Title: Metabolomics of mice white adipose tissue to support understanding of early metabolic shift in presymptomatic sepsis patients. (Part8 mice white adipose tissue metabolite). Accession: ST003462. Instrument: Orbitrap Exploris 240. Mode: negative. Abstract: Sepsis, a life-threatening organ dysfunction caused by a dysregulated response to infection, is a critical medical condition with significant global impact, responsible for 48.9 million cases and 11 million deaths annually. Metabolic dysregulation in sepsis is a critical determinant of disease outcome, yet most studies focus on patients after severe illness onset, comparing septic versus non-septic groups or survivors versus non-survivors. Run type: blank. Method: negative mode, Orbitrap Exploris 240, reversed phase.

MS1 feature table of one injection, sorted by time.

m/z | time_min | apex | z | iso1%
156.895 | 9.54 | 3.1e4 | - | -
541.824 | 9.54 | 2.8e4 | - | -
591.987 | 9.55 | 5.6e4 | - | -
385.163 | 9.55 | 3.3e4 | - | -
617.358 | 9.56 | 9.9e4 | - | -
157.863 | 9.56 | 3.7e4 | - | -
327.906 | 9.56 | 3.5e4 | - | -
218.868 | 9.56 | 3.5e4 | - | -
276.896 | 9.56 | 2.7e4 | - | -
191.946 | 9.56 | 2.7e4 | - | -
489.826 | 9.57 | 4.8e4 | - | -
388.890 | 9.57 | 2.7e4 | - | -
667.063 | 9.58 | 3.6e4 | - | -
94.917 | 9.58 | 3.1e4 | - | -
538.801 | 9.58 | 2.9e4 | - | -
288.937 | 9.58 | 2.9e4 | - | -
126.905 | 9.58 | 2.8e4 | - | -
462.878 | 9.59 | 8.5e4 | - | -
661.384 | 9.59 | 6.7e4 | 1 | 42
270.971 | 9.59 | 4.7e4 | - | -
598.854 | 9.59 | 3.8e4 | - | -
576.863 | 9.59 | 3.2e4 | - | -
320.833 | 9.59 | 2.9e4 | - | -
544.818 | 9.61 | 4.4e4 | - | -
165.844 | 9.61 | 4.1e4 | - | -
193.997 | 9.61 | 3.6e4 | - | -
187.873 | 9.61 | 3.5e4 | - | -
142.929 | 9.61 | 3.4e4 | - | -
214.880 | 9.61 | 3.3e4 | - | -
355.849 | 9.61 | 2.9e4 | - | -
372.899 | 9.61 | 2.7e4 | - | -
102.934 | 9.62 | 8.5e4 | - | -
155.897 | 9.62 | 5.4e4 | - | -
573.789 | 9.62 | 4.2e4 | - | -
860.678 | 9.62 | 3.7e4 | - | -
598.779 | 9.62 | 3.2e4 | - | -
471.114 | 9.63 | 4.9e4 | - | -
221.842 | 9.63 | 3.1e4 | - | -
348.839 | 9.63 | 3.0e4 | - | -
535.807 | 9.63 | 2.9e4 | - | -
299.825 | 9.63 | 2.7e4 | - | -
496.790 | 9.64 | 4.5e4 | - | -
488.779 | 9.64 | 3.1e4 | - | -
398.887 | 9.64 | 2.8e4 | - | -
123.911 | 9.64 | 2.7e4 | - | -
464.164 | 9.65 | 4.3e4 | - | -
131.944 | 9.65 | 3.8e4 | - | -
766.695 | 9.65 | 3.6e4 | - | -
617.767 | 9.65 | 3.3e4 | - | -
147.939 | 9.65 | 3.1e4 | - | -
130.940 | 9.65 | 2.8e4 | - | -
327.906 | 9.65 | 2.7e4 | - | -
219.950 | 9.66 | 9.5e4 | - | -
238.858 | 9.66 | 4.6e4 | - | -
220.945 | 9.66 | 3.5e4 | - | -
539.825 | 9.66 | 3.2e4 | - | -
100.953 | 9.67 | 4.3e4 | - | -
165.894 | 9.67 | 3.5e4 | - | -
141.868 | 9.67 | 3.3e4 | - | -
522.776 | 9.67 | 3.0e4 | - | -
292.883 | 9.67 | 2.9e4 | - | -
748.725 | 9.68 | 2.8e4 | - | -
594.838 | 9.68 | 2.7e4 | - | -
333.864 | 9.68 | 2.5e4 | - | -
262.858 | 9.69 | 3.8e4 | - | -
141.936 | 9.69 | 3.7e4 | - | -
206.855 | 9.69 | 3.4e4 | - | -
602.766 | 9.69 | 2.8e4 | - | -
102.934 | 9.70 | 7.0e4 | - | -
217.859 | 9.70 | 3.2e4 | - | -
184.890 | 9.70 | 3.1e4 | - | -
488.808 | 9.70 | 3.0e4 | - | -
250.884 | 9.71 | 3.9e4 | - | -
159.008 | 9.71 | 3.3e4 | - | -
538.802 | 9.71 | 3.0e4 | - | -
288.936 | 9.71 | 2.8e4 | - | -
211.911 | 9.71 | 2.7e4 | - | -
339.858 | 9.71 | 2.5e4 | - | -
263.866 | 9.73 | 3.5e4 | - | -
550.800 | 9.73 | 3.1e4 | - | -
204.897 | 9.73 | 3.1e4 | - | -
672.780 | 9.74 | 4.8e4 | - | -
199.894 | 9.74 | 3.1e4 | - | -
380.922 | 9.74 | 3.0e4 | - | -
294.954 | 9.75 | 5.5e4 | - | -
233.890 | 9.75 | 4.4e4 | - | -
130.984 | 9.75 | 3.2e4 | - | -
860.677 | 9.75 | 3.0e4 | - | -
210.916 | 9.75 | 2.9e4 | - | -
432.182 | 9.75 | 2.6e4 | - | -
474.781 | 9.76 | 4.0e4 | - | -
209.929 | 9.76 | 2.6e4 | - | -
312.837 | 9.77 | 4.7e4 | - | -
216.870 | 9.77 | 4.0e4 | - | -
561.866 | 9.77 | 3.6e4 | - | -
235.827 | 9.77 | 3.5e4 | - | -
385.163 | 9.77 | 3.2e4 | - | -
403.849 | 9.77 | 3.1e4 | - | -
173.876 | 9.77 | 2.9e4 | - | -
297.864 | 9.77 | 2.5e4 | - | -
